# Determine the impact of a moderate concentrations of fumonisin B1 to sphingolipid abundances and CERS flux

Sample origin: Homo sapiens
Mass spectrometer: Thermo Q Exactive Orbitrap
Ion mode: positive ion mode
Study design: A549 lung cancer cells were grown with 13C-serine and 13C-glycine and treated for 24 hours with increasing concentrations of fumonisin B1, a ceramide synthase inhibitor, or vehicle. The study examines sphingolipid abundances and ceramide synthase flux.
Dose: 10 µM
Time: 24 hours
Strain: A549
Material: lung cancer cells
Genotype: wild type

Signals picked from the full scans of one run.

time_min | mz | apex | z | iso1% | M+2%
12.31 | 506.442 | 3.9e5 | - | - | -
12.32 | 617.551 | 1.2e6 | 1 | 45 | -
12.32 | 1558.217 | 1.2e6 | 1 | 113 | 70
12.32 | 705.564 | 1.0e6 | - | - | -
12.32 | 1220.347 | 9.1e5 | 1 | 103 | -
12.32 | 1546.117 | 5.4e5 | - | - | -
12.32 | 846.638 | 5.3e5 | - | - | -
12.32 | 780.553 | 5.0e5 | - | - | -
12.32 | 912.649 | 1.4e6 | 1 | 81 | -
12.32 | 1548.128 | 6.0e5 | 1 | 68 | -
12.32 | 429.089 | 5.2e5 | - | - | -
12.32 | 1536.135 | 4.8e5 | - | - | -
12.32 | 840.290 | 4.5e5 | - | - | -
12.32 | 1625.232 | 4.4e5 | - | - | -
12.32 | 661.614 | 3.5e5 | - | - | -
12.33 | 798.542 | 1.6e6 | 1 | 52 | -
12.33 | 793.593 | 9.6e5 | - | - | -
12.33 | 1750.629 | 6.5e5 | 1 | 71 | -
12.33 | 850.573 | 4.8e5 | - | - | -
12.33 | 1479.100 | 4.8e5 | - | - | -
12.33 | 756.635 | 3.8e5 | - | - | -
12.33 | 1458.115 | 3.5e5 | - | - | -
12.34 | 635.541 | 1.1e6 | 1 | 45 | -
12.34 | 1733.602 | 8.6e5 | - | - | -
12.34 | 1474.158 | 4.9e5 | 1 | 106 | -
12.34 | 1588.169 | 4.6e5 | 1 | 97 | -
12.35 | 579.536 | 1.6e6 | 1 | 47 | -
12.35 | 587.540 | 1.6e6 | 1 | 52 | -
12.35 | 1409.055 | 1.3e6 | 1 | 101 | 64
12.35 | 767.633 | 9.1e5 | 1 | 46 | -
12.35 | 1544.726 | 7.5e5 | 1 | 96 | -
12.35 | 793.571 | 6.0e5 | - | - | -
12.35 | 1583.220 | 5.0e5 | - | - | -
12.35 | 1431.036 | 4.8e5 | - | - | -
12.35 | 875.649 | 4.3e5 | - | - | -
12.35 | 1549.197 | 4.3e5 | - | - | -
12.35 | 1563.215 | 4.1e5 | - | - | -
12.35 | 1423.034 | 3.9e5 | - | - | -
12.35 | 781.620 | 3.7e5 | - | - | -
12.36 | 740.560 | 1.5e6 | 1 | 54 | -
12.36 | 708.512 | 1.3e6 | - | - | -
12.36 | 1538.154 | 1.1e6 | 1 | 114 | -
12.36 | 1574.213 | 1.0e6 | 1 | 129 | -
12.36 | 709.516 | 9.9e5 | - | - | -
12.36 | 1475.068 | 9.5e5 | 1 | 107 | 54
12.36 | 1539.770 | 9.4e5 | 1 | 53 | -
12.36 | 849.634 | 7.6e5 | - | - | -
12.36 | 1558.742 | 7.1e5 | 1 | 71 | -
12.37 | 701.410 | 1.7e6 | 1 | 53 | -
12.37 | 383.141 | 1.2e6 | - | - | -
12.37 | 1491.157 | 1.1e6 | 1 | 78 | 35
12.37 | 934.370 | 1.0e6 | 1 | 40 | -
12.37 | 1536.760 | 9.4e5 | 1 | 78 | -
12.37 | 1447.032 | 7.8e5 | 1 | 99 | 90
12.37 | 1465.141 | 5.9e5 | - | - | -
12.37 | 1598.210 | 4.4e5 | - | - | -
12.37 | 694.497 | 4.0e5 | - | - | -
12.37 | 1554.179 | 3.1e5 | - | - | -
12.38 | 1534.217 | 9.2e5 | 1 | 80 | -
12.38 | 1435.068 | 8.0e5 | - | - | -
12.38 | 1553.786 | 7.4e5 | 1 | 98 | -
12.38 | 1134.790 | 6.1e5 | - | - | -
12.38 | 667.450 | 5.3e5 | - | - | -
12.38 | 1511.129 | 4.4e5 | - | - | -
12.38 | 1136.796 | 3.9e5 | - | - | -
12.38 | 1501.082 | 3.7e5 | - | - | -
12.38 | 1464.071 | 3.5e5 | - | - | -
12.38 | 1383.956 | 3.4e5 | - | - | -
12.39 | 327.078 | 1.5e6 | - | - | -
12.39 | 1480.112 | 1.3e6 | 1 | 96 | 99
12.39 | 1415.008 | 1.1e6 | 1 | 76 | 54
12.39 | 800.557 | 1.0e6 | 1 | 63 | -
12.39 | 1498.160 | 9.1e5 | 1 | 75 | 85
12.39 | 816.589 | 7.7e5 | 1 | 67 | -
12.39 | 1454.097 | 6.9e5 | - | - | -
12.39 | 793.704 | 6.9e5 | - | - | -
12.39 | 1537.138 | 5.9e5 | - | - | -
12.39 | 1457.055 | 5.5e5 | 1 | 81 | -
12.39 | 816.692 | 1.5e6 | 1 | 53 | -
12.39 | 1528.108 | 1.1e6 | 1 | 60 | 68
12.39 | 807.636 | 7.7e5 | - | - | -
12.39 | 1363.858 | 6.9e5 | 1 | 67 | -
12.39 | 1565.172 | 6.8e5 | - | - | -
12.39 | 484.282 | 5.5e5 | - | - | -
12.39 | 846.601 | 3.6e5 | - | - | -
12.39 | 736.543 | 3.3e5 | - | - | -
12.40 | 558.510 | 1.0e6 | - | - | -
12.40 | 1436.074 | 7.6e5 | - | - | -
12.40 | 361.274 | 7.0e5 | - | - | -
12.40 | 1590.181 | 5.9e5 | 1 | 93 | -
12.40 | 1526.093 | 5.7e5 | 1 | 94 | -
12.40 | 1135.793 | 4.8e5 | - | - | -
12.40 | 1521.108 | 4.1e5 | - | - | -
12.41 | 1262.059 | 1.1e6 | 1 | 77 | 47
12.41 | 820.587 | 1.1e6 | 1 | 68 | -
12.41 | 392.293 | 8.6e5 | - | - | -
12.41 | 1547.267 | 5.5e5 | 1 | 92 | -
12.41 | 796.523 | 3.8e5 | - | - | -
12.41 | 577.520 | 2.9e5 | - | - | -
12.41 | 703.575 | 2.7e5 | - | - | -
12.42 | 523.473 | 1.4e6 | 1 | 45 | -
12.42 | 784.622 | 1.0e6 | 1 | 43 | -
12.42 | 624.237 | 7.7e5 | 1 | 61 | -
12.43 | 1279.355 | 1.7e6 | 1 | 72 | -
12.43 | 860.615 | 1.2e6 | 1 | 46 | -
12.43 | 621.593 | 1.2e6 | 1 | 61 | -
12.43 | 1564.167 | 7.1e5 | - | - | -
12.43 | 563.590 | 7.1e5 | - | - | -
12.43 | 611.185 | 4.0e5 | - | - | -
12.44 | 850.634 | 1.4e6 | - | - | -
12.44 | 1522.119 | 1.0e6 | 1 | 110 | -
12.44 | 888.328 | 6.0e5 | - | - | -
12.44 | 598.605 | 6.0e5 | - | - | -
12.44 | 877.653 | 3.4e5 | - | - | -
12.45 | 580.594 | 9.3e5 | - | - | -
12.45 | 532.440 | 7.4e5 | - | - | -
12.45 | 810.316 | 5.6e5 | - | - | -
12.45 | 515.413 | 5.5e5 | - | - | -
12.45 | 1387.221 | 4.6e5 | 1 | 84 | -
12.45 | 1474.051 | 4.6e5 | - | - | -
12.45 | 793.554 | 3.6e5 | - | - | -
12.46 | 1600.227 | 1.3e6 | - | - | -
12.46 | 1560.234 | 1.2e6 | - | - | -
12.46 | 1965.536 | 1.0e6 | - | - | -
12.46 | 1548.194 | 1.0e6 | - | - | -
12.46 | 1518.175 | 6.9e5 | 1 | 83 | -
12.46 | 1476.129 | 6.6e5 | 1 | 59 | -
12.46 | 1281.353 | 6.5e5 | 1 | 57 | -
12.46 | 852.639 | 4.2e5 | - | - | -
12.46 | 1651.246 | 2.6e5 | - | - | -
12.46 | 613.557 | 1.1e6 | - | - | -
12.46 | 815.665 | 5.0e5 | - | - | -
12.46 | 1582.217 | 4.3e5 | - | - | -
12.46 | 848.392 | 3.4e5 | - | - | -
12.46 | 938.664 | 3.0e5 | - | - | -
12.46 | 751.526 | 2.7e5 | - | - | -
12.46 | 2246.699 | 2.5e5 | - | - | -
12.47 | 1516.126 | 1.6e6 | 1 | 87 | -
12.47 | 1566.183 | 9.3e5 | - | - | -
12.47 | 614.560 | 8.3e5 | - | - | -
12.47 | 1454.075 | 3.7e5 | - | - | -
12.47 | 551.552 | 3.5e5 | - | - | -
12.48 | 1962.538 | 1.5e6 | 1 | 77 | -
12.48 | 1601.232 | 1.5e6 | - | - | -
12.48 | 1584.237 | 1.2e6 | 1 | 98 | 42
12.48 | 1525.136 | 1.1e6 | 1 | 91 | 67
12.48 | 1561.237 | 1.0e6 | - | - | -
12.48 | 1549.200 | 9.2e5 | - | - | -
12.48 | 1626.244 | 8.5e5 | 1 | 119 | 71
12.48 | 1545.196 | 7.3e5 | - | - | -
12.48 | 993.282 | 5.9e5 | - | - | -
12.48 | 1509.168 | 5.6e5 | 1 | 123 | -
12.48 | 1514.115 | 5.5e5 | 1 | 121 | -
12.48 | 1967.534 | 4.6e5 | - | - | -
12.48 | 816.668 | 4.4e5 | - | - | -
12.48 | 2241.709 | 4.3e5 | - | - | -
12.48 | 784.527 | 3.8e5 | - | - | -
12.48 | 847.672 | 3.8e5 | - | - | -
12.48 | 1532.157 | 3.7e5 | 1 | 92 | -
12.48 | 638.560 | 2.9e5 | - | - | -
12.48 | 1573.196 | 2.8e5 | - | - | -
12.49 | 569.301 | 7.3e5 | - | - | -
12.49 | 1589.226 | 4.0e5 | - | - | -
12.49 | 892.603 | 3.7e5 | - | - | -
12.49 | 800.109 | 3.1e5 | - | - | -
12.49 | 1615.247 | 3.0e5 | - | - | -
12.50 | 1556.160 | 8.8e5 | 1 | 118 | -
12.50 | 1598.209 | 6.9e5 | 1 | 80 | -
12.50 | 811.100 | 4.3e5 | - | - | -
12.51 | 1567.190 | 1.1e6 | 1 | 73 | 55
12.51 | 1960.536 | 6.8e5 | 1 | 150 | -
12.51 | 1508.163 | 6.8e5 | - | - | -
12.51 | 1544.153 | 5.1e5 | 1 | 81 | -
12.51 | 1585.193 | 5.0e5 | 1 | 136 | 99
12.51 | 1528.155 | 5.0e5 | - | - | -
12.51 | 1282.353 | 3.4e5 | - | - | -
12.52 | 637.556 | 6.6e5 | - | - | -
12.52 | 1966.534 | 5.6e5 | - | - | -
12.52 | 1505.171 | 2.9e5 | - | - | -
12.52 | 603.536 | 2.9e5 | - | - | -
12.52 | 1610.248 | 2.7e5 | - | - | -
12.52 | 846.602 | 2.7e5 | - | - | -
12.53 | 655.567 | 9.8e5 | 1 | 48 | -
12.53 | 846.670 | 4.5e5 | - | - | -
12.53 | 893.780 | 4.2e5 | - | - | -
12.53 | 1599.279 | 3.9e5 | 1 | 142 | 109
12.53 | 1653.263 | 2.9e5 | - | - | -
12.53 | 609.399 | 2.6e5 | - | - | -
12.53 | 536.166 | 2.4e5 | - | - | -
12.53 | 537.536 | 2.2e5 | - | - | -
12.53 | 311.258 | 1.9e5 | - | - | -
12.53 | 827.636 | 1.6e6 | 1 | 33 | -
12.53 | 989.285 | 7.1e5 | 2 | 167 | -
12.53 | 738.543 | 3.7e5 | - | - | -
12.53 | 550.630 | 2.3e5 | - | - | -
12.53 | 1550.151 | 2.1e5 | - | - | -
12.54 | 802.350 | 1.1e6 | 1 | 36 | -
12.54 | 812.604 | 9.4e5 | - | - | -
12.54 | 736.578 | 4.5e5 | - | - | -
12.54 | 1588.218 | 4.1e5 | - | - | -
